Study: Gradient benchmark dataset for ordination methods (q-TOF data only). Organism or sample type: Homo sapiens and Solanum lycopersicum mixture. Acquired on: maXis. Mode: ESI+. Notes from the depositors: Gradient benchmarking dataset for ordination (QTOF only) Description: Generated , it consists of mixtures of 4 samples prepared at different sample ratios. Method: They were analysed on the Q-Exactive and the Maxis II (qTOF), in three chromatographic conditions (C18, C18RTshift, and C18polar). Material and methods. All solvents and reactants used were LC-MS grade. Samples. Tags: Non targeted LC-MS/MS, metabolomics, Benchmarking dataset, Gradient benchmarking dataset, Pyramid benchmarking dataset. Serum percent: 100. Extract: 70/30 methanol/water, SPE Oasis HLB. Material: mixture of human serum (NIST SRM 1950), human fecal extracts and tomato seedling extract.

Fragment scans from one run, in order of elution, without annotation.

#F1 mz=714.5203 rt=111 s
mass=110.0701;height=1.000
mass=263.1403;height=0.621
mass=225.0956;height=0.285
mass=186.1239;height=0.283
mass=264.1398;height=0.179
mass=155.0848;height=0.123
mass=141.0991;height=0.122
mass=213.0846;height=0.115
mass=310.1392;height=0.115
mass=334.1507;height=0.108

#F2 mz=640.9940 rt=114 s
mass=602.0212;height=1.000
mass=582.0133;height=0.256
mass=603.0250;height=0.192
mass=373.9590;height=0.091
mass=477.9885;height=0.084
mass=562.0184;height=0.079
mass=455.9803;height=0.074
mass=637.9792;height=0.069
mass=109.0597;height=0.062
mass=619.9658;height=0.061

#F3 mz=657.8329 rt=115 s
mass=263.1386;height=1.000
mass=110.0701;height=0.594
mass=155.0806;height=0.503
mass=213.0857;height=0.440
mass=310.1389;height=0.313
mass=129.1020;height=0.281
mass=264.1441;height=0.208
mass=492.2190;height=0.192
mass=464.2113;height=0.181
mass=235.1179;height=0.174

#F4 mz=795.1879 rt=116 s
mass=263.1398;height=1.000
mass=110.0703;height=0.460
mass=310.1331;height=0.268
mass=264.1435;height=0.157
mass=311.1359;height=0.141
mass=443.2040;height=0.135
mass=729.9435;height=0.119
mass=350.1442;height=0.116
mass=372.1689;height=0.114
mass=283.1382;height=0.102

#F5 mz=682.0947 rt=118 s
mass=263.1378;height=1.000
mass=155.0805;height=0.865
mass=110.0690;height=0.598
mass=254.1501;height=0.558
mass=310.1390;height=0.391
mass=127.0848;height=0.361
mass=492.2181;height=0.276
mass=464.2145;height=0.261
mass=301.1295;height=0.231
mass=352.1239;height=0.222

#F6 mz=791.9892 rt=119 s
mass=263.1398;height=1.000
mass=110.0707;height=0.517
mass=310.1392;height=0.175
mass=264.1433;height=0.160
mass=443.2053;height=0.152
mass=311.1345;height=0.122
mass=729.9387;height=0.115
mass=400.1938;height=0.109
mass=213.0880;height=0.089
mass=577.2703;height=0.082

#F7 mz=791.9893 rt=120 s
mass=263.1388;height=1.000
mass=110.0698;height=0.507
mass=264.1418;height=0.205
mass=310.1405;height=0.155
mass=527.7373;height=0.148
mass=528.2458;height=0.133
mass=311.1345;height=0.124
mass=577.2763;height=0.120
mass=464.2165;height=0.115
mass=577.7800;height=0.107

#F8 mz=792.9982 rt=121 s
mass=263.1383;height=1.000
mass=110.0700;height=0.539
mass=310.1387;height=0.209
mass=264.1413;height=0.183
mass=527.7413;height=0.175
mass=577.2755;height=0.167
mass=464.2175;height=0.135
mass=311.1351;height=0.112
mass=528.2435;height=0.104
mass=492.2186;height=0.096

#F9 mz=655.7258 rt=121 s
mass=263.1375;height=1.000
mass=213.0877;height=0.510
mass=110.0689;height=0.467
mass=246.0865;height=0.294
mass=155.0811;height=0.293
mass=310.1388;height=0.271
mass=127.0850;height=0.261
mass=120.0815;height=0.215
mass=229.0650;height=0.184
mass=264.1415;height=0.183

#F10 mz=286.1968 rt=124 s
mass=85.0252;height=1.000
mass=286.1998;height=0.379
mass=144.1007;height=0.258
mass=227.1233;height=0.182
mass=86.0309;height=0.075
mass=111.0804;height=0.066
mass=262.9169;height=0.056
mass=228.1318;height=0.052
mass=156.0759;height=0.051
mass=97.1000;height=0.051

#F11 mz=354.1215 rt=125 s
mass=210.0368;height=1.000
mass=253.0795;height=0.769
mass=221.1064;height=0.457
mass=354.1263;height=0.323
mass=279.0942;height=0.154
mass=211.0384;height=0.142
mass=254.0812;height=0.141
mass=222.1107;height=0.075
mass=247.1225;height=0.073
mass=209.0291;height=0.052

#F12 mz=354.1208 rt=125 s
mass=210.0369;height=1.000
mass=253.0793;height=0.783
mass=221.1071;height=0.449
mass=279.0953;height=0.203
mass=211.0381;height=0.162
mass=254.0818;height=0.153
mass=247.1235;height=0.097
mass=209.0294;height=0.066
mass=222.1093;height=0.066
mass=280.0979;height=0.047

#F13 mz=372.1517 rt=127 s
mass=176.0814;height=1.000
mass=148.0492;height=0.592
mass=148.0858;height=0.197
mass=177.0835;height=0.116
mass=149.0531;height=0.052
mass=247.9307;height=0.044
mass=133.0750;height=0.023
mass=243.9366;height=0.021

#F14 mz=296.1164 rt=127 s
mass=210.0366;height=1.000
mass=253.0795;height=0.222
mass=221.1049;height=0.184
mass=211.0394;height=0.135
mass=279.0955;height=0.109
mass=209.0294;height=0.106
mass=222.1118;height=0.049
mass=254.0814;height=0.046
mass=212.0347;height=0.046
mass=247.1269;height=0.037

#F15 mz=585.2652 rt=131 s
mass=558.0165;height=1.000
mass=299.1373;height=0.877
mass=285.1214;height=0.462
mass=300.1480;height=0.306
mass=286.1305;height=0.246
mass=568.2469;height=0.217
mass=559.0184;height=0.187
mass=227.1179;height=0.146
mass=287.1378;height=0.136
mass=583.2472;height=0.111

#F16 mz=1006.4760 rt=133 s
mass=263.1390;height=1.000
mass=1006.4875;height=0.483
mass=367.2317;height=0.299
mass=464.2149;height=0.287
mass=395.2292;height=0.239
mass=809.3862;height=0.227
mass=808.8797;height=0.222
mass=400.1948;height=0.136
mass=155.0818;height=0.128
mass=264.1418;height=0.110

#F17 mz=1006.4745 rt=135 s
mass=263.1388;height=1.000
mass=1006.4869;height=0.402
mass=367.2336;height=0.375
mass=395.2270;height=0.334
mass=464.2169;height=0.321
mass=400.1959;height=0.247
mass=110.0721;height=0.241
mass=264.1422;height=0.238
mass=409.2050;height=0.223
mass=418.2117;height=0.212

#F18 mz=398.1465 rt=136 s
mass=253.0787;height=1.000
mass=221.1072;height=0.343
mass=279.0962;height=0.283
mass=254.0818;height=0.220
mass=210.0371;height=0.187
mass=398.1521;height=0.113
mass=247.1213;height=0.094
mass=172.0952;height=0.076
mass=255.0731;height=0.058
mass=133.9671;height=0.055

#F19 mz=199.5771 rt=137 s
mass=139.0524;height=1.000
mass=183.0262;height=0.702
mass=113.1081;height=0.360
mass=196.0753;height=0.333
mass=178.0637;height=0.300
mass=177.0549;height=0.286
mass=187.0208;height=0.228
mass=179.0579;height=0.178
mass=185.0298;height=0.160
mass=184.0269;height=0.147

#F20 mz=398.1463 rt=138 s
mass=253.0789;height=1.000
mass=221.1071;height=0.388
mass=279.0948;height=0.260
mass=210.0365;height=0.187
mass=254.0816;height=0.131
mass=247.1234;height=0.096
mass=398.1516;height=0.075
mass=172.0967;height=0.063
mass=222.1104;height=0.061
mass=280.0966;height=0.053

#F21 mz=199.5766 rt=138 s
mass=183.0257;height=1.000
mass=139.0520;height=0.979
mass=113.1058;height=0.502
mass=177.0560;height=0.417
mass=187.0221;height=0.365
mass=184.0299;height=0.304
mass=178.0647;height=0.295
mass=166.0658;height=0.264
mass=196.0781;height=0.222
mass=197.0817;height=0.209

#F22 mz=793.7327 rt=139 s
mass=213.0867;height=1.000
mass=284.1239;height=0.750
mass=339.2013;height=0.708
mass=211.1422;height=0.445
mass=514.1765;height=0.424
mass=183.1499;height=0.386
mass=169.1324;height=0.214
mass=298.1725;height=0.208
mass=764.4268;height=0.185
mass=231.0616;height=0.175

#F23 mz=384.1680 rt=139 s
mass=253.0793;height=1.000
mass=221.1071;height=0.424
mass=279.0956;height=0.277
mass=210.0369;height=0.169
mass=254.0802;height=0.146
mass=247.1216;height=0.134
mass=222.1108;height=0.077
mass=255.0744;height=0.048
mass=280.0978;height=0.046
mass=158.1177;height=0.042

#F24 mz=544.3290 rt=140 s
mass=156.0759;height=1.000
mass=110.0711;height=0.433
mass=331.2236;height=0.339
mass=271.2056;height=0.304
mass=526.3278;height=0.226
mass=527.3298;height=0.108
mass=313.2104;height=0.096
mass=157.0766;height=0.093
mass=347.2129;height=0.075
mass=272.2082;height=0.070

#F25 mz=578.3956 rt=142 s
mass=578.4036;height=1.000
mass=255.2105;height=0.184
mass=560.3939;height=0.098
mass=435.2733;height=0.047
mass=161.1321;height=0.045
mass=561.3964;height=0.040
mass=256.2144;height=0.038
mass=273.2251;height=0.035
mass=147.1157;height=0.032
mass=436.2764;height=0.019

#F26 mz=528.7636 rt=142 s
mass=528.7682;height=1.000
mass=161.1328;height=0.268
mass=416.3528;height=0.259
mass=255.2117;height=0.139
mass=147.1192;height=0.132
mass=457.2051;height=0.095
mass=145.0469;height=0.090
mass=519.7704;height=0.084
mass=126.1238;height=0.081
mass=329.0784;height=0.078

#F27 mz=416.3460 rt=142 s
mass=416.3491;height=1.000
mass=161.1338;height=0.381
mass=273.2243;height=0.283
mass=398.3399;height=0.246
mass=255.2128;height=0.146
mass=399.3422;height=0.084
mass=145.1007;height=0.076
mass=147.1134;height=0.073
mass=124.1102;height=0.066
mass=256.2146;height=0.063

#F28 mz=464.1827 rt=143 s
mass=203.0692;height=1.000
mass=288.1584;height=0.793
mass=289.1622;height=0.141
mass=204.0727;height=0.125
mass=137.0589;height=0.124
mass=143.0479;height=0.035
mass=290.1753;height=0.033
mass=112.0772;height=0.032
mass=175.0744;height=0.031
mass=150.0884;height=0.027

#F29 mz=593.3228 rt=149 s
mass=344.1741;height=1.000
mass=343.1645;height=0.911
mass=345.1745;height=0.330
mass=468.2492;height=0.184
mass=469.2559;height=0.136
mass=466.2354;height=0.057
mass=344.1216;height=0.046
mass=470.2549;height=0.041
mass=346.1810;height=0.031
mass=269.1357;height=0.030

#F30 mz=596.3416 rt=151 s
mass=470.2663;height=1.000
mass=345.1783;height=0.798
mass=344.1710;height=0.436
mass=471.2664;height=0.275
mass=346.1854;height=0.162
mass=343.1640;height=0.135
mass=166.0865;height=0.087
mass=472.2673;height=0.080
mass=593.3338;height=0.048
mass=303.1671;height=0.039

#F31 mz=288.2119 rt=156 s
mass=85.0262;height=1.000
mass=144.1006;height=0.230
mass=86.0301;height=0.137
mass=229.1429;height=0.110
mass=129.0757;height=0.066
mass=145.1207;height=0.048
mass=85.0838;height=0.044
mass=146.0495;height=0.040

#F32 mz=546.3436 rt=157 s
mass=156.0758;height=1.000
mass=510.3332;height=0.581
mass=492.3233;height=0.506
mass=528.3438;height=0.434
mass=110.0704;height=0.210
mass=511.3374;height=0.187
mass=493.3245;height=0.166
mass=529.3455;height=0.159
mass=337.2515;height=0.159
mass=157.0789;height=0.081

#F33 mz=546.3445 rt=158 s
mass=156.0759;height=1.000
mass=510.3330;height=0.452
mass=492.3222;height=0.426
mass=528.3425;height=0.312
mass=110.0698;height=0.263
mass=337.2523;height=0.146
mass=493.3259;height=0.143
mass=511.3352;height=0.133
mass=529.3466;height=0.113
mass=157.0787;height=0.075

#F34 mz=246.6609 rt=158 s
mass=110.0701;height=1.000
mass=129.0687;height=0.266
mass=156.0757;height=0.239
mass=185.1327;height=0.217
mass=145.0988;height=0.214
mass=105.0694;height=0.198
mass=171.1192;height=0.187
mass=239.1806;height=0.187
mass=157.1015;height=0.156
mass=128.0622;height=0.152

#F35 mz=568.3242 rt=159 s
mass=431.2821;height=1.000
mass=178.0562;height=0.961
mass=432.2888;height=0.430
mass=546.3509;height=0.303
mass=413.2665;height=0.289
mass=295.1596;height=0.262
mass=145.1051;height=0.237
mass=130.0998;height=0.231
mass=535.6730;height=0.226

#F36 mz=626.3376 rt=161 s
mass=623.0327;height=1.000
mass=624.0347;height=0.294
mass=541.0089;height=0.137
mass=478.9921;height=0.061
mass=542.0107;height=0.048
mass=477.9910;height=0.041
mass=559.0210;height=0.039
mass=540.0074;height=0.039
mass=622.0323;height=0.039
mass=414.2989;height=0.038

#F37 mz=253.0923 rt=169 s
mass=182.0948;height=1.000
mass=104.0486;height=0.468
mass=183.1008;height=0.177
mass=105.0518;height=0.062
mass=133.9722;height=0.051
mass=132.0436;height=0.049

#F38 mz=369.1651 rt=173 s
mass=213.1633;height=1.000
mass=197.1327;height=0.645
mass=253.1965;height=0.449
mass=157.0996;height=0.293
mass=211.1471;height=0.280
mass=159.1156;height=0.202
mass=183.1138;height=0.181
mass=171.1146;height=0.159
mass=182.1140;height=0.156
mass=143.0874;height=0.141

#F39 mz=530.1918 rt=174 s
mass=443.1399;height=1.000
mass=190.9521;height=0.328
mass=425.1286;height=0.279
mass=444.1451;height=0.274
mass=213.9683;height=0.207
mass=407.1224;height=0.128
mass=172.9448;height=0.127
mass=345.1767;height=0.112
mass=363.1837;height=0.094
mass=461.1551;height=0.081

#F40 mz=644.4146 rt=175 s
mass=626.4124;height=1.000
mass=254.1502;height=0.697
mass=156.0751;height=0.663
mass=492.3193;height=0.613
mass=510.3309;height=0.539
mass=602.0361;height=0.500
mass=627.4249;height=0.459
mass=602.0104;height=0.413
mass=528.3458;height=0.265
mass=110.0712;height=0.229

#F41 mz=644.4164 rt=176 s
mass=156.0760;height=1.000
mass=254.1530;height=0.971
mass=626.4149;height=0.698
mass=627.4248;height=0.420
mass=510.3331;height=0.365
mass=608.4125;height=0.312
mass=110.0712;height=0.298
mass=492.3232;height=0.214
mass=337.2550;height=0.208
mass=528.3472;height=0.170

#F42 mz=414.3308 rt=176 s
mass=414.3358;height=1.000
mass=142.9402;height=0.104
mass=339.2147;height=0.095
mass=331.2110;height=0.089

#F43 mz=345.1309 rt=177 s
mass=201.0459;height=1.000
mass=166.0770;height=0.597
mass=203.0434;height=0.270
mass=165.0690;height=0.231
mass=202.0496;height=0.146
mass=167.0802;height=0.066
mass=193.0750;height=0.040

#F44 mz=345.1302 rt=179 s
mass=201.0471;height=1.000
mass=166.0766;height=0.545
mass=165.0691;height=0.338
mass=203.0423;height=0.182
mass=202.0501;height=0.117
mass=167.0811;height=0.095
mass=193.0748;height=0.053

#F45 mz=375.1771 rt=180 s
mass=201.0456;height=1.000
mass=166.0763;height=0.458
mass=203.0460;height=0.239
mass=331.2171;height=0.121
mass=165.0682;height=0.069
mass=311.1819;height=0.063
mass=202.9651;height=0.059
mass=131.9857;height=0.055

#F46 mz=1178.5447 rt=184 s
mass=274.0910;height=1.000
mass=204.0863;height=0.586
mass=292.1030;height=0.371
mass=186.0746;height=0.258
mass=217.0842;height=0.221
mass=126.0554;height=0.173
mass=275.0940;height=0.127
mass=288.1167;height=0.118
mass=168.0680;height=0.115
mass=366.1357;height=0.102

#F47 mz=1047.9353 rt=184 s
mass=274.0913;height=1.000
mass=186.0745;height=0.584
mass=204.0871;height=0.455
mass=217.0815;height=0.319
mass=144.0661;height=0.249
mass=138.0537;height=0.217
mass=292.1049;height=0.200
mass=126.0551;height=0.198
mass=189.0845;height=0.182
mass=256.0813;height=0.168

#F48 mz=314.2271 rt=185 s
mass=85.0269;height=1.000
mass=144.1011;height=0.233
mass=255.1565;height=0.130
mass=129.0786;height=0.115
mass=107.0836;height=0.086
mass=135.1145;height=0.051
mass=84.0801;height=0.036
mass=149.0570;height=0.033
mass=153.1301;height=0.028
mass=184.1179;height=0.026

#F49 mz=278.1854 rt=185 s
mass=191.0847;height=1.000
mass=218.1083;height=0.697
mass=233.1320;height=0.591
mass=205.1004;height=0.504
mass=117.0685;height=0.429
mass=179.0841;height=0.401
mass=178.0773;height=0.328
mass=203.0856;height=0.316
mass=105.0678;height=0.295
mass=204.0919;height=0.285

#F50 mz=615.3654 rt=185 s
mass=385.3108;height=1.000
mass=367.2969;height=0.282
mass=253.1951;height=0.267
mass=386.3120;height=0.255
mass=349.2896;height=0.195
mass=201.1679;height=0.112
mass=145.0999;height=0.100
mass=229.1914;height=0.096
mass=403.3139;height=0.095
mass=141.0175;height=0.092

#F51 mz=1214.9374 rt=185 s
mass=274.0930;height=1.000
mass=292.1016;height=0.376
mass=204.0856;height=0.301
mass=186.0746;height=0.179
mass=217.0818;height=0.170
mass=197.0430;height=0.163
mass=167.0325;height=0.099
mass=275.0940;height=0.088
mass=256.0827;height=0.082
mass=189.0873;height=0.081

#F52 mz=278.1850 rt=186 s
mass=191.0849;height=1.000
mass=218.1082;height=0.675
mass=233.1327;height=0.550
mass=205.1005;height=0.521
mass=117.0686;height=0.477
mass=105.0688;height=0.399
mass=179.0842;height=0.349
mass=204.0931;height=0.347
mass=155.0845;height=0.332
mass=203.0850;height=0.332

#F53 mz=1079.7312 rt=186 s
mass=274.0911;height=1.000
mass=204.0861;height=0.292
mass=292.1023;height=0.286
mass=217.0808;height=0.268
mass=186.0763;height=0.233
mass=197.0429;height=0.180
mass=126.0539;height=0.158
mass=167.0340;height=0.124
mass=138.0549;height=0.120
mass=189.0867;height=0.105

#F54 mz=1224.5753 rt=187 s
mass=274.0951;height=1.000
mass=204.0849;height=0.616
mass=1221.9922;height=0.429
mass=186.0733;height=0.399
mass=292.1024;height=0.286
mass=144.0649;height=0.252
mass=1222.9839;height=0.224
mass=217.0822;height=0.220
mass=138.0543;height=0.200
mass=366.1393;height=0.197

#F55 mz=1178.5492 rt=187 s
mass=274.0919;height=1.000
mass=204.0864;height=0.582
mass=186.0752;height=0.362
mass=292.1026;height=0.256
mass=217.0822;height=0.176
mass=189.0866;height=0.165
mass=144.0647;height=0.159
mass=167.0323;height=0.153
mass=256.0816;height=0.122
mass=138.0552;height=0.121

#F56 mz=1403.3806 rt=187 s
mass=274.0909;height=1.000
mass=204.0859;height=0.568
mass=292.1015;height=0.317
mass=186.0737;height=0.309
mass=138.0559;height=0.239
mass=217.0871;height=0.224
mass=366.1351;height=0.217
mass=126.0543;height=0.214
mass=167.0332;height=0.207
mass=144.0634;height=0.135

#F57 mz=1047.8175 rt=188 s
mass=274.0921;height=1.000
mass=204.0872;height=0.500
mass=186.0753;height=0.451
mass=217.0814;height=0.342
mass=189.0862;height=0.315
mass=292.1022;height=0.269
mass=144.0652;height=0.260
mass=126.0543;height=0.170
mass=138.0541;height=0.157
mass=288.1181;height=0.154

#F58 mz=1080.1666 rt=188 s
mass=274.0932;height=1.000
mass=204.0859;height=0.313
mass=292.1006;height=0.264
mass=217.0827;height=0.247
mass=186.0755;height=0.203
mass=197.0450;height=0.152
mass=167.0332;height=0.148
mass=275.0949;height=0.134
mass=138.0530;height=0.107
mass=288.1189;height=0.097

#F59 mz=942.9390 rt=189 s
mass=274.0923;height=1.000
mass=186.0762;height=0.498
mass=217.0808;height=0.396
mass=204.0864;height=0.378
mass=189.0854;height=0.265
mass=144.0637;height=0.261
mass=126.0541;height=0.228
mass=288.1203;height=0.217
mass=292.1017;height=0.210
mass=138.0545;height=0.141

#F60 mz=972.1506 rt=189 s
mass=274.0901;height=1.000
mass=204.0858;height=0.278
mass=292.1019;height=0.261
mass=217.0822;height=0.260
mass=189.0861;height=0.248
mass=126.0544;height=0.228
mass=186.0753;height=0.180
mass=167.0365;height=0.137
mass=256.0819;height=0.133
mass=161.0913;height=0.133

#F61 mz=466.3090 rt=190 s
mass=412.2838;height=1.000
mass=337.2519;height=0.818
mass=319.2443;height=0.606
mass=227.1418;height=0.523
mass=209.1325;height=0.434
mass=213.1625;height=0.418
mass=199.1479;height=0.374
mass=338.2560;height=0.274
mass=413.2873;height=0.247
mass=227.1798;height=0.192

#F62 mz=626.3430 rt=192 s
mass=623.0312;height=1.000
mass=624.0302;height=0.369
mass=414.3000;height=0.244
mass=541.0087;height=0.124
mass=339.2664;height=0.095
mass=415.3010;height=0.093
mass=622.0289;height=0.062
mass=542.0082;height=0.052
mass=540.0074;height=0.050
mass=559.0166;height=0.044

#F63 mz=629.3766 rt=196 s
mass=399.3219;height=1.000
mass=381.3135;height=0.663
mass=400.3311;height=0.302
mass=417.3374;height=0.226
mass=363.3014;height=0.191
mass=382.3217;height=0.170
mass=255.2103;height=0.108
mass=213.1620;height=0.102
mass=253.1957;height=0.081
mass=145.1012;height=0.073

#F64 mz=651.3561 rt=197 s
mass=475.3394;height=1.000
mass=476.3487;height=0.359
mass=602.0248;height=0.058
mass=477.3395;height=0.056
mass=475.2388;height=0.051
mass=219.2273;height=0.042

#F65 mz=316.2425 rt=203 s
mass=85.0265;height=1.000
mass=144.0995;height=0.329
mass=257.1754;height=0.168
mass=145.1074;height=0.053
mass=129.0787;height=0.051
mass=155.1443;height=0.044
mass=86.0300;height=0.028
mass=258.1726;height=0.024
mass=86.0102;height=0.023
mass=173.1530;height=0.020

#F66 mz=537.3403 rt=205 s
mass=156.0755;height=1.000
mass=110.0698;height=0.371
mass=492.3194;height=0.361
mass=510.3297;height=0.197
mass=528.3435;height=0.190
mass=337.2506;height=0.131
mass=493.3223;height=0.120
mass=319.2402;height=0.101
mass=511.3357;height=0.071
mass=157.0802;height=0.068

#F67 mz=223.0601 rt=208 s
mass=209.0137;height=1.000
mass=190.9998;height=0.929
mass=207.0310;height=0.703
mass=169.0326;height=0.214
mass=166.9904;height=0.191
mass=191.9985;height=0.172
mass=214.9874;height=0.165
mass=155.0149;height=0.153
mass=194.9959;height=0.134
mass=208.0309;height=0.105

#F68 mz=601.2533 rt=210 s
mass=299.1396;height=1.000
mass=300.1386;height=0.176
mass=285.1293;height=0.145
mass=271.1466;height=0.103
mass=339.2220;height=0.095
mass=337.2032;height=0.091
mass=303.1324;height=0.071
mass=121.0843;height=0.061
mass=193.1145;height=0.058
mass=123.1165;height=0.057

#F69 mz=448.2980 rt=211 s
mass=309.2580;height=1.000
mass=145.1002;height=0.562
mass=355.2606;height=0.465
mass=337.2495;height=0.303
mass=199.1481;height=0.257
mass=213.1633;height=0.227
mass=215.1801;height=0.220
mass=149.1318;height=0.196
mass=310.2583;height=0.188
mass=201.1643;height=0.147

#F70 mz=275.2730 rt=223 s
mass=256.2629;height=1.000
mass=275.2756;height=0.609
mass=106.0865;height=0.378
mass=102.0897;height=0.245
mass=88.0742;height=0.198
mass=257.2592;height=0.179
mass=230.2439;height=0.116
mass=228.2301;height=0.108
mass=218.1154;height=0.077
mass=227.0538;height=0.072

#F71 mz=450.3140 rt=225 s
mass=414.3000;height=1.000
mass=321.2574;height=0.681
mass=339.2654;height=0.626
mass=201.1628;height=0.587
mass=147.1118;height=0.282
mass=213.1622;height=0.268
mass=215.1780;height=0.258
mass=415.3067;height=0.252
mass=175.1457;height=0.247
mass=189.1639;height=0.244

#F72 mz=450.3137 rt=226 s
mass=414.3004;height=1.000
mass=339.2679;height=0.971
mass=201.1633;height=0.771
mass=321.2585;height=0.533
mass=215.1783;height=0.408
mass=158.0811;height=0.311
mass=175.1466;height=0.293
mass=340.2719;height=0.269
mass=177.1267;height=0.269
mass=415.3030;height=0.257

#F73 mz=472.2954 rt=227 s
mass=454.2907;height=1.000
mass=414.2924;height=0.175
mass=201.1615;height=0.161
mass=452.2485;height=0.141
mass=397.2919;height=0.137
mass=455.3071;height=0.119
mass=225.1647;height=0.109
mass=446.3291;height=0.105
mass=141.0208;height=0.104

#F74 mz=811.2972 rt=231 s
mass=425.1360;height=1.000
mass=409.1592;height=0.229
mass=426.1346;height=0.155
mass=136.0772;height=0.150
mass=159.0948;height=0.138
mass=427.1299;height=0.138
mass=410.1649;height=0.105
mass=129.0986;height=0.079
mass=217.0829;height=0.078
mass=204.0925;height=0.064

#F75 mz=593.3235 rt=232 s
mass=180.1002;height=1.000
mass=303.1665;height=0.212
mass=304.1735;height=0.101
mass=181.0992;height=0.098
mass=409.1620;height=0.095
mass=344.1734;height=0.088
mass=124.0725;height=0.061
mass=343.1700;height=0.042
mass=120.0819;height=0.035

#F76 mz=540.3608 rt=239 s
mass=184.0733;height=1.000
mass=540.3658;height=0.229
mass=104.1040;height=0.120
mass=185.0744;height=0.064
mass=297.1010;height=0.042
mass=125.0026;height=0.038
mass=258.1072;height=0.036
mass=339.2364;height=0.035
mass=309.1222;height=0.031

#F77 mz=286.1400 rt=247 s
mass=201.0542;height=1.000
mass=135.0436;height=0.193
mass=171.0432;height=0.193
mass=115.0527;height=0.175
mass=202.0573;height=0.162
mass=143.0478;height=0.159
mass=173.0573;height=0.069
mass=159.0419;height=0.052
mass=151.0996;height=0.044
mass=136.0452;height=0.042

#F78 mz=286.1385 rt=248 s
mass=201.0539;height=1.000
mass=143.0480;height=0.234
mass=115.0529;height=0.228
mass=135.0423;height=0.227
mass=171.0439;height=0.197
mass=202.0581;height=0.122
mass=173.0573;height=0.081
mass=159.0430;height=0.066
mass=151.0985;height=0.032
mass=172.0489;height=0.029

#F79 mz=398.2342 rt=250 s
mass=133.9728;height=1.000
mass=337.2025;height=0.746
mass=339.2190;height=0.725
mass=115.9610;height=0.430
mass=373.9655;height=0.338
mass=331.9606;height=0.329
mass=321.2102;height=0.278
mass=379.3161;height=0.276
mass=393.9659;height=0.259
mass=395.9638;height=0.244

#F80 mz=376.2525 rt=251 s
mass=302.1861;height=1.000
mass=209.1282;height=0.875
mass=292.2023;height=0.846
mass=293.1874;height=0.572
mass=275.1750;height=0.490
mass=208.1423;height=0.285
mass=218.1266;height=0.279
mass=303.1913;height=0.166
mass=125.0691;height=0.157
mass=358.2531;height=0.114

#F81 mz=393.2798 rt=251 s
mass=376.2584;height=1.000
mass=377.2565;height=0.180
mass=302.1850;height=0.161
mass=209.1279;height=0.146
mass=292.2019;height=0.110
mass=293.1860;height=0.087
mass=275.1718;height=0.066
mass=358.2546;height=0.057
mass=303.1833;height=0.052
mass=378.2684;height=0.038

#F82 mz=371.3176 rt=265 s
mass=268.2621;height=1.000
mass=269.2657;height=0.186
mass=247.9311;height=0.079
mass=353.9630;height=0.027
mass=211.2095;height=0.024
mass=311.9482;height=0.024
mass=310.9359;height=0.022
mass=270.2686;height=0.022
mass=268.2005;height=0.020

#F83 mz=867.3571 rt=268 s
mass=453.1655;height=1.000
mass=437.1942;height=0.285
mass=120.0801;height=0.147
mass=455.1694;height=0.113
mass=454.1831;height=0.103
mass=438.1997;height=0.090
mass=119.0862;height=0.078
mass=121.0864;height=0.063
mass=144.0669;height=0.057
mass=84.0735;height=0.056

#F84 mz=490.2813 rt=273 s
mass=431.2175;height=1.000
mass=104.1051;height=0.484
mass=285.2403;height=0.471
mass=146.9810;height=0.232
mass=432.2195;height=0.231
mass=184.0733;height=0.144
mass=286.2440;height=0.115
mass=216.9793;height=0.084
mass=387.1922;height=0.081
mass=86.0964;height=0.065

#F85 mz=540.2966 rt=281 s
mass=184.0730;height=1.000
mass=481.2350;height=0.310
mass=104.1061;height=0.154
mass=125.0005;height=0.066
mass=185.0780;height=0.062
mass=482.2275;height=0.060
mass=166.0618;height=0.053
mass=146.9822;height=0.047
mass=256.2655;height=0.043
mass=308.9542;height=0.038

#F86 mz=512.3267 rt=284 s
mass=184.0728;height=1.000
mass=104.1053;height=0.189
mass=124.9987;height=0.078
mass=185.0759;height=0.054
mass=494.3277;height=0.033
mass=258.1112;height=0.026
mass=86.0947;height=0.024
mass=329.2664;height=0.022
mass=105.1100;height=0.020

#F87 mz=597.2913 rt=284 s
mass=337.2739;height=1.000
mass=155.0091;height=0.201
mass=109.0993;height=0.140
mass=338.2785;height=0.132
mass=173.0203;height=0.084
mass=98.9835;height=0.078
mass=104.1065;height=0.076
mass=137.1355;height=0.053
mass=339.2781;height=0.049
mass=135.1171;height=0.049

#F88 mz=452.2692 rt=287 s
mass=311.2568;height=1.000
mass=312.2619;height=0.228
mass=184.0719;height=0.139
mass=280.2621;height=0.135
mass=124.9995;height=0.127
mass=121.1002;height=0.124
mass=281.2603;height=0.095
mass=135.1177;height=0.072
mass=98.9721;height=0.064
mass=171.0261;height=0.062

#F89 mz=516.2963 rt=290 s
mass=184.0729;height=1.000
mass=457.2330;height=0.728
mass=104.1057;height=0.355
mass=458.2344;height=0.200
mass=146.9811;height=0.195
mass=311.2571;height=0.143
mass=185.0738;height=0.077
mass=312.2585;height=0.075
mass=216.9741;height=0.061
mass=258.1109;height=0.052

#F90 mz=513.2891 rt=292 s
mass=457.2333;height=1.000
mass=104.1050;height=0.768
mass=311.2553;height=0.400
mass=146.9825;height=0.317
mass=184.0721;height=0.200
mass=447.1828;height=0.140
mass=476.3130;height=0.122
mass=413.2130;height=0.075
mass=311.1886;height=0.061
mass=216.9763;height=0.059

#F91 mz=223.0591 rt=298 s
mass=209.0136;height=1.000
mass=191.0012;height=0.797
mass=207.0326;height=0.771
mass=169.0342;height=0.255
mass=210.0164;height=0.197
mass=208.0345;height=0.168
mass=171.0123;height=0.148
mass=211.0087;height=0.126
mass=196.9774;height=0.122
mass=161.0805;height=0.111

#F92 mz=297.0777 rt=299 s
mass=283.0302;height=1.000
mass=266.9988;height=0.486
mass=225.0445;height=0.375
mass=281.0510;height=0.274
mass=248.9893;height=0.163
mass=227.0237;height=0.153
mass=226.0462;height=0.123
mass=267.9963;height=0.118
mass=265.0176;height=0.107
mass=284.0306;height=0.100

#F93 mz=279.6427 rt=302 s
mass=184.0715;height=1.000
mass=124.9985;height=0.648
mass=216.9797;height=0.603
mass=190.9607;height=0.320
mass=172.9512;height=0.228
mass=198.9659;height=0.198
mass=181.0240;height=0.196
mass=240.0975;height=0.193
mass=104.1053;height=0.145
mass=136.9316;height=0.139

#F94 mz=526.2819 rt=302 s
mass=385.2747;height=1.000
mass=185.0744;height=0.308
mass=184.0719;height=0.265
mass=186.0771;height=0.207
mass=386.2749;height=0.206
mass=159.1167;height=0.184
mass=145.0992;height=0.156
mass=187.0815;height=0.145
mass=240.0963;height=0.137
mass=105.0685;height=0.126

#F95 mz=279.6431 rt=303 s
mass=184.0723;height=1.000
mass=124.9986;height=0.528
mass=190.9623;height=0.445
mass=216.9786;height=0.414
mass=240.0980;height=0.265
mass=198.9673;height=0.256
mass=104.1056;height=0.227
mass=172.9521;height=0.176
mass=162.9462;height=0.135
mass=228.9789;height=0.120

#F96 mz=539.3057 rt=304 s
mass=337.2739;height=1.000
mass=146.9810;height=0.887
mass=483.2476;height=0.558
mass=240.0992;height=0.236
mass=104.1057;height=0.199
mass=337.2039;height=0.132
mass=184.0729;height=0.105
mass=473.2015;height=0.076
mass=338.2754;height=0.068
mass=95.0857;height=0.055

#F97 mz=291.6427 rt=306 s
mass=184.0733;height=1.000
mass=216.9759;height=0.610
mass=124.9983;height=0.485
mass=190.9633;height=0.375
mass=104.1065;height=0.272
mass=172.9501;height=0.207
mass=198.9697;height=0.205
mass=162.9443;height=0.191
mass=180.9572;height=0.154
mass=240.1019;height=0.144

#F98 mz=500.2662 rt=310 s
mass=457.2307;height=1.000
mass=473.1967;height=0.291
mass=337.2730;height=0.272
mass=458.2351;height=0.169
mass=195.0024;height=0.154
mass=439.2191;height=0.106
mass=377.2628;height=0.095
mass=145.9970;height=0.080
mass=338.2769;height=0.073
mass=500.2702;height=0.068

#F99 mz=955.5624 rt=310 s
mass=337.2733;height=1.000
mass=478.2937;height=0.751
mass=460.2832;height=0.201
mass=338.2792;height=0.197
mass=479.2985;height=0.174
mass=216.0632;height=0.109
mass=306.2782;height=0.077
mass=461.2840;height=0.062
mass=263.2368;height=0.058
mass=417.2375;height=0.051

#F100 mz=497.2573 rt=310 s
mass=184.0719;height=1.000
mass=457.2314;height=0.705
mass=473.1979;height=0.539
mass=337.2721;height=0.251
mass=474.1995;height=0.156
mass=195.0030;height=0.144
mass=455.1826;height=0.124
mass=337.2005;height=0.118
mass=104.1053;height=0.105
mass=439.2217;height=0.099
